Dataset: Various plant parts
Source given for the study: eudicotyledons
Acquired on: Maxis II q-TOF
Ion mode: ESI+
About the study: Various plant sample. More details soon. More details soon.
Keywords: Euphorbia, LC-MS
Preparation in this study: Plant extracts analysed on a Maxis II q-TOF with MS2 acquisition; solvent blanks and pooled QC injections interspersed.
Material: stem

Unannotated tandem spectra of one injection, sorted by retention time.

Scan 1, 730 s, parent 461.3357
peak_mz: [461.3388,425.3721,163.1468,177.1624,149.1275,109.1039,443.3849,424.3697,95.0894,445.3974]
y: [100.0,2.9,1.8,1.7,1.7,1.6,1.5,1.4,1.1,1.0]

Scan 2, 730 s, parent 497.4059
peak_mz: [455.2493,421.3504,456.2467,249.1647,422.3553,439.3610,71.0877,353.2765,454.2503,149.1227]
y: [100.0,73.7,65.9,49.4,42.8,41.9,41.5,39.0,34.1,33.1]

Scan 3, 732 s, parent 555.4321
peak_mz: [236.1279,254.1377,366.2637,276.1222,197.0802,237.1308,350.1945,252.1208,367.2672,369.2290]
y: [100.0,43.6,42.3,32.6,27.1,17.4,16.8,15.7,11.4,11.0]

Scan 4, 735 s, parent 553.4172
peak_mz: [276.1223,350.1944,294.1325,234.1109,406.2593,204.1370,277.1256,236.1266,254.1363,351.1974]
y: [100.0,78.2,40.9,35.4,34.6,30.3,20.4,18.6,17.1,16.3]

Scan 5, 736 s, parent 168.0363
peak_mz: [151.0093,168.0383,151.0884,125.0952,151.0556,133.0664,109.0760,133.0871,89.0633,149.0697]
y: [100.0,50.5,19.6,16.2,15.6,10.9,10.7,10.5,9.4,9.4]

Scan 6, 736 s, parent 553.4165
peak_mz: [276.1226,350.1953,234.1113,294.1321,406.2587,252.1220,204.1382,351.1964,277.1243,235.1127]
y: [100.0,81.7,71.9,46.8,44.3,33.2,26.3,17.6,12.9,12.2]

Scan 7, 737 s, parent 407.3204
peak_mz: [347.2896,348.2944,294.1689,83.0235,167.0683,182.0417,203.1053,405.3339,149.0568,295.1707]
y: [100.0,25.3,22.8,10.9,10.2,7.1,5.5,5.3,5.1,4.2]

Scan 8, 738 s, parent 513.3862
peak_mz: [171.0607,451.3808,452.3745,83.0510,253.1052,295.1628,153.0509,313.1740,255.1237,413.2688]
y: [100.0,78.7,48.3,46.5,33.9,32.0,25.9,25.4,24.0,24.0]

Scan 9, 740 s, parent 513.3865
peak_mz: [171.0657,451.3745,452.3750,283.1906,153.0579,511.4217,215.1200,395.3086,107.0489,255.1459]
y: [100.0,46.3,39.5,37.7,13.1,12.5,11.4,9.5,8.9,8.9]

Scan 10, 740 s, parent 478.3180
peak_mz: [478.3221,171.0646,153.0542,365.1905,172.0688]
y: [100.0,19.8,5.5,2.5,2.3]

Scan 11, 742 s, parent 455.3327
peak_mz: [171.0645,153.0541,172.0684,283.1912,439.3524,453.3743,109.1020,154.0600,191.1812,151.1112]
y: [100.0,36.5,11.1,10.4,9.4,6.2,5.6,5.1,5.0,4.7]

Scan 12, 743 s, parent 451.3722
peak_mz: [451.3756,391.2815,392.2847,393.2903,393.3072,393.2838,208.0895]
y: [100.0,20.6,5.6,1.9,1.5,1.4,1.3]

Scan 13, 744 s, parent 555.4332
peak_mz: [254.1375,236.1261,255.1407,252.1217,366.2609,234.1126]
y: [100.0,17.4,14.8,7.0,6.8,6.6]

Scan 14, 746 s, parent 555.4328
peak_mz: [254.1379,236.1270,255.1407,366.2629]
y: [100.0,19.1,16.3,7.8]

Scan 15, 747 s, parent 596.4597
peak_mz: [254.1381,279.1205,413.2642,255.1444,596.4672,493.2496,397.3791,261.1052,236.1240,207.1196]
y: [100.0,36.9,33.9,30.6,27.8,23.5,22.6,21.6,18.3,17.7]

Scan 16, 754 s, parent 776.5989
peak_mz: [369.2995,391.2835,149.0228,127.0391,167.0328,145.0490,257.1729,113.1325,279.1572,370.3015]
y: [100.0,94.1,89.1,53.2,40.4,38.4,33.2,30.9,27.8,25.8]

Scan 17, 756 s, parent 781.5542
peak_mz: [391.2807,413.2651,414.2676,392.2840]
y: [100.0,99.0,25.8,25.3]

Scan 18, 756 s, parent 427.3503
peak_mz: [391.3539,392.3566,409.3632,109.1005,373.3426,121.0996,411.3545,425.3761]
y: [100.0,31.7,12.2,6.1,5.3,4.4,4.2,4.0]

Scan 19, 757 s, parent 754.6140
peak_mz: [369.2992,127.0393,145.0494,257.1735,370.3025,239.1630,113.1326,258.1766,99.0451,128.0421]
y: [100.0,63.3,41.1,37.6,25.8,14.6,8.2,5.1,4.9,4.5]

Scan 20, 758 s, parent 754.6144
peak_mz: [369.2993,127.0390,257.1733,145.0494,370.3025,239.1622,113.1323,258.1771,391.2800]
y: [100.0,49.9,36.2,35.6,25.7,13.4,8.2,5.7,4.2]

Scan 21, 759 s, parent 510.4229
peak_mz: [210.1094,510.4300,228.1224,452.3610,391.2821,426.3441,426.3170,451.3633,467.3872,228.1531]
y: [100.0,89.0,56.8,39.4,23.4,23.3,22.6,22.6,22.1,18.0]

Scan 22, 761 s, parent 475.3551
peak_mz: [475.3575,171.0641,172.0671,413.2627,473.3381,414.2675,233.0809,284.1949,173.0708,283.1909]
y: [100.0,35.4,18.3,16.7,16.0,8.6,4.9,4.1,2.7,2.4]

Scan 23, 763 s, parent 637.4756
peak_mz: [335.1936,423.2847,637.4780,317.1846,363.2644,577.4587,336.2000,381.2747,465.3302,424.2885]
y: [100.0,71.0,60.4,54.6,42.5,27.8,26.7,22.9,19.9,19.1]

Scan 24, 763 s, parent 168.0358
peak_mz: [151.0101,168.0363,151.0731,150.0892,127.1107,152.0164,124.0858,125.0884,108.0919,140.0860]
y: [100.0,66.8,20.1,17.4,14.9,12.5,12.4,11.8,11.0,10.3]

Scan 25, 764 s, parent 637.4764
peak_mz: [335.1951,317.1852,637.4767,423.2823,577.4567,363.2627,465.3318,381.2710,336.2010,424.2853]
y: [100.0,55.2,52.9,48.1,37.9,28.8,25.6,17.1,16.9,16.4]

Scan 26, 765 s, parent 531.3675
peak_mz: [531.3706,473.3138,474.3196,417.2562,473.3884,469.4105,489.3211]
y: [100.0,94.8,17.5,17.1,4.9,4.3,4.0]

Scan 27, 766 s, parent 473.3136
peak_mz: [473.3194,417.2542,171.0639,413.2633,361.1902,418.2596,283.1879,153.0537,414.2647,362.1891]
y: [100.0,56.3,54.9,34.0,16.1,15.8,12.4,7.4,4.7,4.4]

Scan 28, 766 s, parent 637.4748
peak_mz: [335.1947,317.1849,577.4559,336.1958,465.3322,447.3191,423.2828,637.4764,353.2043,578.4585]
y: [100.0,48.5,36.1,17.5,16.6,16.5,16.0,15.3,12.9,9.9]

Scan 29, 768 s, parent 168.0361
peak_mz: [151.0100,168.0337,125.0818,109.0651,149.0156,149.0974,82.0432,151.0925,135.0548,126.1109]
y: [100.0,48.5,25.7,16.4,13.8,13.4,11.8,11.8,9.6,8.4]

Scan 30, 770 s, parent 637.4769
peak_mz: [335.1944,577.4568,317.1844,465.3316,578.4621,353.2082,278.1369,336.1971,296.1464,466.3358]
y: [100.0,91.8,58.8,41.3,35.4,35.0,28.6,22.4,17.2,14.9]

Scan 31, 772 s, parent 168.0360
peak_mz: [151.0098,150.0613,125.0820,108.9980,89.0426,151.0959,150.1320,109.0385,82.0306,168.0339]
y: [100.0,21.9,20.9,12.7,8.5,7.9,7.6,7.3,7.1,6.9]

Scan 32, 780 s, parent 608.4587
peak_mz: [606.4402,266.1372,276.1593,336.1750,322.1614,248.1264,258.1486,434.2887,435.2943,304.1516]
y: [100.0,74.4,74.4,37.0,36.2,30.3,26.0,25.1,24.6,20.0]

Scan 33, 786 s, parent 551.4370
peak_mz: [551.4419,337.2480,252.1222,234.1122,439.3127,225.1214,421.3038,467.3828,355.2566,338.2489]
y: [100.0,49.5,31.5,26.1,23.9,23.3,16.0,15.6,12.2,11.2]

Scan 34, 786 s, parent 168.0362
peak_mz: [168.0374,151.0112,125.0944,109.0648,150.0642,100.1109,110.0582,124.0836,150.0939,123.0781]
y: [100.0,97.4,35.1,23.3,13.7,12.9,12.0,12.0,12.0,11.6]

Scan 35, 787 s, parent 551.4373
peak_mz: [551.4413,337.2470,439.3170,252.1211,421.3029,234.1113,467.3863,225.1230,364.2470,338.2465]
y: [100.0,50.8,25.3,22.5,19.3,17.4,17.0,16.2,12.2,9.6]

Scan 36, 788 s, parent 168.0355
peak_mz: [151.0109,168.0356,125.0858,150.0598,126.0766,108.9993,151.0912,110.9798,126.0934]
y: [100.0,21.8,19.9,8.6,7.9,5.5,5.3,4.6,4.5]

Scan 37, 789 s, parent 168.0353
peak_mz: [151.0125,168.0385,151.0970,109.0003,125.0871,126.0698,153.1457,89.0597,153.0744,97.0813]
y: [100.0,37.7,31.6,11.4,9.2,8.3,6.6,5.5,4.9,4.8]

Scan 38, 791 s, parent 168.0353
peak_mz: [151.0103,168.0373,151.0937,151.0364,152.0143,124.0975,160.1564,97.0657,95.8961,123.0848]
y: [100.0,82.3,31.7,30.4,17.1,15.4,13.4,11.9,11.0,10.5]

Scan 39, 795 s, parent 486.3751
peak_mz: [213.0746,227.0900,195.0649,325.1988,339.2146,469.3551,181.0480,185.0798,214.0794,167.0694]
y: [100.0,77.4,42.7,32.6,19.9,18.0,17.9,13.9,11.7,11.2]

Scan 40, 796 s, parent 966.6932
peak_mz: [786.6372,787.6425,788.6373,768.6279,769.6290,259.1682,789.6359,219.1001,948.6841,770.6295]
y: [100.0,52.0,31.8,24.8,12.4,10.3,9.9,9.7,7.5,6.8]

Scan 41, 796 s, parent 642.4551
peak_mz: [281.1380,299.1480,235.1334,282.1410,263.1262,393.2650,341.1552,300.1497,453.2830,236.1365]
y: [100.0,46.9,26.8,17.9,16.9,9.0,8.4,5.9,5.6,5.1]

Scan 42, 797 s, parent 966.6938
peak_mz: [786.6391,787.6418,788.6386,768.6270,769.6302,789.6378,770.6293,948.6895,949.6909,261.2208]
y: [100.0,42.9,28.7,22.4,10.1,7.9,6.9,6.7,4.4,4.2]

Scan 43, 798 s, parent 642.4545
peak_mz: [281.1369,299.1482,235.1330,263.1265,282.1400,393.2627,341.1556,300.1492,453.2813,281.1770]
y: [100.0,43.8,21.6,21.4,16.1,12.7,9.5,7.8,7.5,4.7]

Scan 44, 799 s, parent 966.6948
peak_mz: [786.6389,787.6421,788.6390,768.6270,769.6282,789.6390,948.6884,770.6270,949.6907]
y: [100.0,39.7,26.6,20.2,9.3,6.9,6.8,6.4,4.0]

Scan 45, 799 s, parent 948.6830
peak_mz: [786.6380,787.6393,788.6317,768.6237,769.6261,948.6826,789.6333,770.6290,261.2202,594.5110]
y: [100.0,53.0,26.5,14.2,10.1,7.1,7.1,6.7,4.9,4.2]

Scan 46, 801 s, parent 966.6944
peak_mz: [786.6318,787.6375,788.6320,768.6216,769.6240,789.6328,948.6766,770.6266,261.2196,786.7360]
y: [100.0,48.6,31.0,23.5,11.4,7.9,7.1,6.8,6.3,4.3]

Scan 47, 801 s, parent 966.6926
peak_mz: [786.6320,787.6350,788.6312,768.6192,769.6275,948.6854,789.6302,770.6215,261.2188,949.6783]
y: [100.0,51.5,30.8,20.9,9.7,7.2,6.2,5.7,4.8,4.5]

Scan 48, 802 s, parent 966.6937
peak_mz: [786.6323,787.6347,788.6320,768.6230,769.6243,948.6825,789.6358,770.6196,949.6801]
y: [100.0,50.4,33.6,22.7,8.8,8.6,7.7,7.0,4.3]

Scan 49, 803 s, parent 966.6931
peak_mz: [786.6353,787.6395,788.6330,768.6208,769.6262,948.6875,789.6389,770.6242,259.1675,949.6872]
y: [100.0,49.5,33.2,23.1,9.9,9.3,9.1,5.7,5.1,4.9]

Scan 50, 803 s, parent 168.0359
peak_mz: [151.0091,168.0370,125.0862,150.0660,126.0828,151.0921,152.0747,133.0868,124.0854,98.9347]
y: [100.0,58.5,28.1,22.4,15.3,12.5,7.9,7.6,7.5,6.1]

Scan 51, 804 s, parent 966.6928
peak_mz: [786.6365,787.6397,788.6353,768.6236,259.1675,769.6283,948.6854,789.6349,770.6215,261.2198]
y: [100.0,47.6,31.0,21.3,18.0,11.1,9.4,8.9,6.8,4.3]

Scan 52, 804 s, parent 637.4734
peak_mz: [423.2828,637.4784,577.4559,424.2857,205.0689,381.2722,578.4581,363.2632,525.3524,553.4188]
y: [100.0,51.4,47.0,26.0,25.1,19.4,16.0,16.0,15.6,13.0]

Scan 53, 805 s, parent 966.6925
peak_mz: [786.6364,259.1678,787.6398,788.6348,768.6273,260.1714,769.6302,789.6380,770.6296,261.2198]
y: [100.0,86.1,45.3,31.2,18.9,13.9,11.1,8.6,5.7,5.7]

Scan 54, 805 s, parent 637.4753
peak_mz: [577.4542,423.2839,637.4744,205.0695,578.4589,424.2869,465.3287,381.2698,397.3783,353.2044]
y: [100.0,83.0,48.9,44.8,33.6,28.0,26.5,18.2,15.5,15.2]

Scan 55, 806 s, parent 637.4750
peak_mz: [577.4573,423.2846,578.4575,465.3314,205.0686,637.4747,424.2842,397.3824,353.2049,187.0588]
y: [100.0,45.4,40.8,29.7,26.6,23.6,14.4,13.1,12.4,9.4]

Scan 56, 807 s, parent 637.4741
peak_mz: [577.4573,578.4617,423.2841,205.0701,465.3328,637.4816,397.3815,353.2045,381.2753,424.2838]
y: [100.0,41.4,37.5,27.6,27.5,24.9,15.7,15.2,11.7,10.8]

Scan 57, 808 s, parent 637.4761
peak_mz: [577.4554,423.2812,578.4584,637.4767,465.3303,353.2059,205.0714,381.2744,424.2849,579.4623]
y: [100.0,56.2,35.7,31.8,27.7,19.1,18.9,15.7,13.1,12.4]

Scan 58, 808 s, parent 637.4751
peak_mz: [577.4576,423.2836,637.4788,578.4597,465.3318,424.2859,381.2720,353.2079,335.1955,363.2644]
y: [100.0,87.5,43.1,39.8,33.2,27.1,20.6,20.5,18.7,18.4]

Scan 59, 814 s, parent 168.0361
peak_mz: [151.0092,168.0376,125.0876,151.0920,151.0724,109.0842,126.0686,151.0465,107.9660,133.0870]
y: [100.0,73.4,49.9,28.2,18.8,18.5,17.9,16.6,12.3,10.5]

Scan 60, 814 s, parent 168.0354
peak_mz: [151.0119,168.0357,125.0882,150.0603,126.0883,151.0956,108.9991,89.0652,81.0811,123.0934]
y: [100.0,30.0,18.6,9.1,9.0,7.7,6.5,6.0,5.4,5.1]
